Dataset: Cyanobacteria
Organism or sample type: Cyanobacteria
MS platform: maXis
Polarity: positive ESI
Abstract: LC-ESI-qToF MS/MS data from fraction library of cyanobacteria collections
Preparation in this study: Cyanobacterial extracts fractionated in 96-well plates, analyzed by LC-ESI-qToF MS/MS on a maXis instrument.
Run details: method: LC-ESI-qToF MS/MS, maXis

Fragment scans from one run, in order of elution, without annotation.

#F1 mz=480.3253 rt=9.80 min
480.3269 (46), 478.5738 (48), 477.3843 (49), 464.5175 (100), 449.4093 (47), 441.2966 (49), 273.9502 (55), 255.2830 (47), 254.2782 (98), 227.2598 (54), 226.2524 (48), 199.1653 (49), 188.1055 (54), 165.8683 (48)

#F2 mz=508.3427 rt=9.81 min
506.5493 (100), 438.2318 (77), 437.2316 (64), 395.2379 (64), 386.2371 (47), 374.8930 (58), 352.8910 (54), 306.9140 (50), 286.0178 (54), 284.2889 (51), 221.1510 (58), 200.1017 (57), 142.0609 (46), 102.0907 (46)

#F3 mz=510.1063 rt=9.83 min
508.5769 (100), 508.3255 (10), 507.3225 (25), 499.3685 (8), 477.3469 (11), 473.1039 (7), 444.7426 (7), 419.2279 (6), 283.1751 (6), 256.3016 (9), 209.0507 (6), 161.0064 (6), 149.0281 (6), 143.9840 (6)

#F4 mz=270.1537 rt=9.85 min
214.1432 (78), 203.1172 (63), 191.1452 (62), 184.1203 (100), 183.0740 (87), 175.1163 (85)

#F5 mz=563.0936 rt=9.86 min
561.3932 (40), 560.3923 (76), 529.3298 (26), 520.3298 (27), 430.9157 (30), 413.7619 (26), 292.9735 (27), 279.0903 (28), 265.9724 (30), 226.9532 (50), 181.1242 (38), 179.0712 (100), 151.0774 (40), 145.0969 (26)

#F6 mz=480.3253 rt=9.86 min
478.3789 (27), 478.3267 (99), 477.3140 (100), 477.2729 (23), 441.2961 (22), 366.1976 (27), 344.9331 (26), 293.2802 (29), 267.2332 (18), 261.1197 (25), 256.2989 (18), 254.2834 (36), 170.1689 (19), 166.0910 (27)

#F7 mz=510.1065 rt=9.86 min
508.5758 (100), 508.3694 (16), 508.3314 (9), 507.3273 (20), 477.2740 (7), 475.2717 (7), 471.1010 (11), 306.8948 (8), 299.8329 (8), 293.1469 (7), 270.3153 (10), 256.2639 (8), 243.2936 (8), 226.9523 (9)

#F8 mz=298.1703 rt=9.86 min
298.1742 (61), 261.2258 (50), 260.2585 (67), 258.2749 (100), 230.9655 (62), 216.2218 (65), 210.8563 (58), 202.8960 (65), 191.1837 (67), 184.8899 (56), 168.0777 (51), 159.9679 (67), 107.9643 (53)

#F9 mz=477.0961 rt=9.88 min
473.8242 (25), 459.2744 (52), 412.2617 (31), 407.3225 (23), 365.1936 (42), 347.2289 (26), 321.2194 (30), 311.1868 (27), 304.9934 (27), 253.0743 (37), 228.2727 (24), 221.2286 (24), 153.0557 (100), 134.0900 (24)

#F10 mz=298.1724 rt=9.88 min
258.2816 (69), 257.1825 (64), 252.8808 (49), 251.1415 (59), 243.0207 (53), 231.0807 (97), 227.9510 (60), 224.0199 (63), 184.8896 (100), 134.9764 (61), 111.1180 (83)

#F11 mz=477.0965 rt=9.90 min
475.4280 (55), 475.3285 (69), 475.1102 (88), 474.4661 (100), 474.3194 (75), 442.7271 (57), 441.2580 (49), 283.1881 (66), 233.2152 (54), 215.0179 (54), 210.0825 (64), 177.1183 (60), 153.0538 (51), 137.1329 (50)

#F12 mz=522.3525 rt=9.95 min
520.5851 (33), 520.3072 (33), 513.1367 (34), 508.5486 (33), 503.3067 (38), 483.5905 (37), 456.8495 (44), 433.2559 (33), 398.2635 (36), 320.8668 (47), 276.1590 (43), 270.3104 (100), 226.9467 (40), 222.1411 (38)

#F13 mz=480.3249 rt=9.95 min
478.5270 (53), 478.3495 (51), 477.3152 (98), 465.5469 (64), 464.5228 (60), 462.3319 (51), 441.3043 (76), 318.8124 (67), 254.2885 (100), 239.1425 (60), 227.2603 (52), 200.9589 (53), 165.1262 (54), 156.1822 (55)

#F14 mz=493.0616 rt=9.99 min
491.2897 (62), 489.8417 (35), 489.3925 (32), 479.4625 (34), 455.3032 (43), 447.7884 (42), 426.2742 (35), 424.8906 (32), 294.9417 (33), 289.9117 (34), 243.1162 (33), 242.1830 (31), 226.9495 (100), 158.9674 (46)

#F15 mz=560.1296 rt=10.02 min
558.3758 (100), 557.6854 (49), 557.3875 (58), 556.4124 (50), 502.4631 (51), 500.3706 (57), 363.1799 (73), 334.1409 (52), 331.8566 (54), 299.1854 (56), 254.1432 (83), 218.1194 (50), 173.0812 (50), 163.1117 (96)

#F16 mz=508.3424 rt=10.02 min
506.5472 (94), 505.5356 (90), 505.3264 (78), 505.2885 (72), 489.7941 (65), 449.0643 (73), 441.2918 (63), 425.1499 (63), 421.2727 (65), 340.9821 (69), 284.2990 (85), 257.2603 (100), 251.1255 (78), 199.0590 (73)

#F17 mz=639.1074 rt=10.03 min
637.4247 (64), 619.4312 (63), 607.8802 (54), 571.3268 (60), 570.3208 (69), 569.3102 (100), 563.2828 (59), 498.9139 (56), 432.9286 (60), 283.2639 (91), 234.1582 (69), 227.9538 (56), 216.1545 (63), 189.0679 (63)

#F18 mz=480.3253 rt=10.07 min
480.3246 (51), 478.3351 (66), 477.3208 (100), 477.2305 (37), 441.2961 (88), 417.3068 (52), 279.1330 (48), 258.2798 (44), 253.0810 (43), 234.9869 (36), 225.0750 (39), 160.8953 (47), 153.0539 (44), 136.0510 (40)

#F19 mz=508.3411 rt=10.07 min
505.5417 (100), 471.1124 (55), 444.8728 (55), 438.2736 (61), 437.2455 (53), 437.2035 (52), 423.3168 (60), 412.7982 (49), 389.1605 (55), 306.8885 (72), 257.2724 (58), 256.2625 (100), 254.2824 (62), 109.1003 (50)

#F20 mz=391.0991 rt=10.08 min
389.2708 (41), 387.9091 (6), 371.2260 (6), 348.3302 (7), 325.0679 (9), 306.8932 (7), 269.2569 (7), 250.0822 (7), 192.0346 (8), 168.0336 (6), 167.0339 (16), 151.0318 (8), 150.0243 (10), 149.0244 (100)

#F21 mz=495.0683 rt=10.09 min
493.3499 (27), 493.2702 (33), 492.5427 (32), 492.3550 (28), 492.2268 (26), 455.1317 (33), 418.2262 (29), 410.1218 (25), 333.2134 (26), 306.8654 (30), 270.2775 (28), 226.9512 (100), 184.8904 (26), 158.9630 (48)

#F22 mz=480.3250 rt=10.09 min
478.3256 (31), 477.3095 (29), 414.2673 (20), 413.2652 (100), 412.2243 (18), 364.4206 (17), 338.3774 (19), 311.1931 (17), 278.9968 (18), 267.0799 (22), 258.2780 (18), 254.2830 (44), 242.2939 (21), 189.0841 (17)

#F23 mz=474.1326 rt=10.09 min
471.3741 (24), 471.1044 (40), 459.2733 (17), 418.2591 (26), 417.2516 (100), 413.2654 (45), 376.6871 (16), 361.1946 (48), 306.1349 (35), 305.1279 (56), 285.0091 (16), 249.0641 (45), 201.0911 (15), 184.8904 (16)

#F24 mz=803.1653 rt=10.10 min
415.2765 (4), 414.2700 (27), 413.2655 (100), 301.1409 (10), 226.9548 (4)

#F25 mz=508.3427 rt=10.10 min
506.6869 (61), 506.3667 (64), 505.3215 (73), 499.8604 (57), 465.3529 (61), 371.1724 (100), 362.9177 (57), 326.4042 (59), 314.1314 (67), 284.2896 (59), 277.1516 (57), 272.8184 (59), 226.9511 (65), 182.8960 (64)

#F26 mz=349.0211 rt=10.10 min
347.1384 (100), 347.0019 (88), 346.1201 (58), 304.2597 (88), 282.0735 (61), 276.9263 (73), 170.9770 (91), 160.1313 (69), 103.0380 (80)

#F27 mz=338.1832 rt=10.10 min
322.3141 (22), 321.3145 (100), 304.3036 (22), 303.3052 (40), 265.2597 (17), 239.2498 (17), 233.2288 (17), 225.1377 (16), 196.1743 (17), 184.1747 (16), 172.1501 (17), 156.1384 (18), 153.1303 (16), 98.1047 (17)

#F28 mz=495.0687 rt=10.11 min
493.5522 (37), 493.3150 (33), 492.5478 (48), 491.5330 (41), 478.5338 (41), 428.8922 (37), 421.0111 (39), 419.2570 (33), 414.2728 (34), 287.8859 (35), 283.2683 (34), 268.3045 (32), 226.9509 (100), 158.9662 (33)

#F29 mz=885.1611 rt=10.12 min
497.2989 (5), 496.3029 (23), 495.2995 (100), 494.5633 (5), 414.2661 (9), 413.2668 (26), 226.9504 (6)

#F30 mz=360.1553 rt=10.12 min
319.1748 (36), 303.2264 (25), 289.9088 (25), 267.2656 (29), 226.9561 (65), 158.9634 (100), 90.9724 (26)

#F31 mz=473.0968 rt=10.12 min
473.0950 (25), 471.1094 (100), 439.2914 (13), 427.3479 (16), 418.2531 (15), 413.2628 (21), 361.1902 (29), 359.0235 (13), 305.1282 (30), 301.1472 (15), 289.8884 (16), 212.1470 (13), 117.0566 (15), 116.0618 (18)

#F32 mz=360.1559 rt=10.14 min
358.3265 (44), 358.2243 (25), 358.1834 (35), 357.8294 (39), 344.1649 (29), 341.2359 (29), 321.2050 (38), 310.3376 (31), 294.9459 (28), 226.9529 (100), 181.0895 (39), 181.0145 (35), 158.9648 (44)

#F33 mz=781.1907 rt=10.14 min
778.5723 (8), 777.5656 (6), 702.8672 (5), 441.2989 (11), 414.2685 (33), 413.3362 (7), 413.2658 (81), 394.2917 (6), 393.2953 (6), 392.2841 (20), 391.2814 (100), 301.1389 (14), 226.9572 (6), 171.0023 (6)

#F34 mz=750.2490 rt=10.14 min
746.8481 (7), 524.8340 (5), 430.9168 (5), 415.2746 (12), 414.2717 (25), 413.2665 (100), 412.4514 (5), 391.2809 (9), 385.2339 (9), 362.9250 (7), 301.1392 (20), 248.2074 (5), 226.9508 (8), 189.0179 (7)

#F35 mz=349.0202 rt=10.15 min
347.2878 (100), 347.2086 (33), 347.1349 (51), 344.3126 (47), 269.0191 (48), 196.9755 (46), 160.1320 (55)

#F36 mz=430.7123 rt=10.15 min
393.3720 (33), 392.2942 (12), 391.2822 (72), 312.3005 (18), 311.2884 (17), 279.1403 (10), 267.9756 (11), 227.9539 (18), 226.9532 (100), 221.1397 (11), 150.0286 (12), 127.1079 (12), 110.1037 (11), 109.1007 (16)

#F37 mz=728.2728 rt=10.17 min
426.3117 (5), 397.3125 (4), 393.2881 (6), 392.2822 (22), 391.2811 (100), 279.1595 (5), 226.9521 (5)

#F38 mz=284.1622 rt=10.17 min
282.2850 (69), 261.9015 (64), 259.0365 (64), 245.1096 (79), 240.2546 (85), 224.2430 (61), 182.9958 (75), 179.9288 (82), 170.1948 (100), 155.0351 (59), 141.9852 (89), 116.9705 (79), 110.9982 (67), 109.1025 (74)

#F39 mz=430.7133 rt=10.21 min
428.4023 (6), 425.9052 (5), 391.2810 (10), 375.2020 (7), 311.3008 (5), 310.2848 (5), 297.0171 (6), 260.0446 (6), 228.9464 (5), 226.9516 (100), 177.1182 (6), 175.1294 (6), 158.9648 (9), 151.0737 (5)

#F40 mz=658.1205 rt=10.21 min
599.4109 (48), 598.3979 (74), 546.3034 (47), 538.3875 (43), 486.2799 (100), 433.3178 (41), 426.2559 (56), 315.1309 (39), 310.1586 (51), 292.1552 (62), 274.1431 (79), 211.1135 (42), 203.0519 (41), 157.1187 (39)

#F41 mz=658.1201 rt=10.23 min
599.4105 (26), 547.3119 (30), 538.3816 (22), 486.2881 (26), 426.2540 (23), 374.1585 (34), 310.1619 (23), 292.1534 (100), 274.1454 (40), 256.1272 (29), 246.1485 (64), 228.1383 (28), 226.9546 (52), 123.1237 (22)

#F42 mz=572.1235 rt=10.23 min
570.3134 (35), 569.4216 (22), 569.3141 (100), 461.2783 (26), 460.2654 (26), 400.2444 (63), 288.1261 (29), 266.1422 (23), 249.1346 (32), 248.1268 (27), 229.9597 (26), 203.1237 (26), 202.1230 (26), 135.0065 (19)

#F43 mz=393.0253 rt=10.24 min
391.2811 (100), 349.3498 (57), 311.1307 (68), 288.9984 (58), 285.0636 (57), 279.1571 (64), 259.1363 (61), 257.0740 (57), 253.0406 (68), 226.9479 (57), 188.9751 (65), 167.0912 (68), 158.9654 (83), 150.0287 (67)

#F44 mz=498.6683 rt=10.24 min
496.5467 (13), 495.5706 (24), 495.3013 (10), 494.5587 (10), 463.7756 (9), 463.2786 (12), 455.3130 (12), 452.4774 (19), 429.1703 (12), 362.9253 (12), 323.3453 (8), 294.9477 (8), 226.9509 (100), 158.9683 (15)

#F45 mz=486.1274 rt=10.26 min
484.5406 (56), 484.3737 (59), 483.5298 (100), 483.4149 (48), 443.3005 (43), 420.2314 (49), 374.2270 (41), 311.2073 (58), 262.1069 (57), 248.1277 (58), 227.2510 (41), 221.2282 (40), 203.1482 (45), 172.0327 (44)

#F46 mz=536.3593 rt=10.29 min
514.9948 (47), 478.3302 (55), 469.7465 (58), 449.1226 (59), 401.9449 (51), 337.1301 (56), 284.3394 (48), 267.2620 (51), 265.9655 (100), 226.9557 (54), 222.1110 (48), 204.0738 (46), 165.1361 (54), 130.0007 (61)

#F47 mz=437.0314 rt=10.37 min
435.2130 (100), 434.2842 (87), 405.3080 (50), 402.3365 (43), 376.2627 (46), 372.9655 (44), 371.1593 (40), 320.8611 (53), 256.3083 (46), 252.8851 (40), 244.1136 (39), 210.0997 (64), 184.8895 (95), 158.9651 (48)

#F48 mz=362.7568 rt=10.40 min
361.2367 (13), 361.1478 (12), 361.1100 (13), 360.3752 (7), 360.1713 (10), 347.1436 (7), 346.2172 (7), 320.8628 (7), 259.1266 (9), 227.9510 (11), 226.9514 (100), 184.8999 (8), 167.1812 (8), 158.9648 (43)

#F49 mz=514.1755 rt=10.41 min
512.3602 (76), 511.3512 (56), 511.3086 (100), 511.2916 (53), 510.8614 (52), 504.8665 (59), 413.1309 (54), 381.3102 (58), 381.1626 (60), 320.3888 (55), 226.9471 (93), 208.1315 (52), 185.8854 (54), 184.8909 (55)

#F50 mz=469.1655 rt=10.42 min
467.5399 (100), 467.3016 (20), 466.5291 (28), 466.3155 (23), 443.4058 (23), 435.7533 (20), 427.2761 (42), 415.3666 (18), 333.1595 (18), 265.9652 (66), 188.9914 (21), 172.1171 (21), 116.0512 (34), 115.9826 (18)

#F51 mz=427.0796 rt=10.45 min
425.4960 (9), 425.3584 (100), 425.2306 (10), 424.4850 (10), 386.2343 (10), 385.3079 (7), 350.7086 (6), 297.3262 (6), 273.2169 (6), 226.9503 (29), 223.0171 (7), 215.1581 (7), 158.9655 (7), 145.0994 (6)

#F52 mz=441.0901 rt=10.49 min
439.2735 (100), 439.2431 (81), 438.2438 (92), 409.2852 (40), 406.1988 (33), 383.3769 (31), 371.1569 (31), 308.9057 (33), 262.9047 (33), 222.9040 (28), 220.9269 (28), 172.0331 (35), 171.0661 (31), 158.9679 (42)

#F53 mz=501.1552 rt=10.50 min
498.7991 (14), 498.5235 (18), 497.8306 (18), 457.2983 (25), 430.9088 (16), 362.9217 (29), 319.1328 (21), 309.1331 (14), 294.9496 (12), 232.9906 (12), 226.9505 (100), 216.9192 (13), 203.0778 (12), 158.9665 (25)

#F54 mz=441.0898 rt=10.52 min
439.5040 (70), 439.2774 (100), 439.2391 (82), 438.5003 (92), 406.2272 (67), 375.3301 (72), 368.8042 (66), 363.1769 (57), 315.1599 (77), 307.7596 (71), 300.7854 (53), 261.1363 (57), 246.1053 (51), 243.9433 (77)

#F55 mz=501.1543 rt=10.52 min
469.2998 (10), 437.2260 (11), 388.8544 (12), 363.9283 (9), 320.8687 (9), 296.8669 (9), 289.1457 (10), 265.9632 (12), 244.0117 (9), 228.9620 (9), 227.9564 (14), 226.9514 (100), 163.0558 (9), 158.9668 (14)

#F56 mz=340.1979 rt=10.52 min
295.1617 (85), 275.1121 (100), 254.2549 (94), 184.8884 (75), 147.9955 (77)

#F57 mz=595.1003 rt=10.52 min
593.5048 (46), 593.2727 (57), 560.3593 (47), 558.5517 (43), 530.1096 (45), 525.2853 (100), 503.2373 (78), 430.9070 (42), 362.9230 (51), 331.1742 (66), 305.9538 (50), 226.9507 (64), 184.8935 (48), 158.9630 (75)

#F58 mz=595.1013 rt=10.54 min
593.5089 (35), 592.6355 (64), 586.3423 (36), 569.3450 (32), 526.9881 (40), 525.2866 (58), 456.8409 (47), 443.2381 (32), 388.8590 (33), 362.9175 (52), 307.1762 (32), 226.9478 (100), 133.0870 (30), 122.0989 (30)

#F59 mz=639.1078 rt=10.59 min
637.5271 (76), 637.3611 (74), 618.3780 (61), 573.8426 (78), 570.3275 (87), 472.1799 (64), 436.9394 (66), 371.1661 (91), 362.9216 (92), 354.3787 (59), 312.3081 (100), 283.2592 (66), 226.9476 (92), 141.0504 (61)

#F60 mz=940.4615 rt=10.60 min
872.8549 (7), 700.1602 (8), 539.8036 (8), 524.6034 (10), 523.5995 (42), 522.5963 (100), 498.9083 (16), 463.2976 (8), 447.9062 (11), 430.9088 (10), 325.0800 (8), 297.1104 (8), 226.9548 (40), 158.9730 (11)
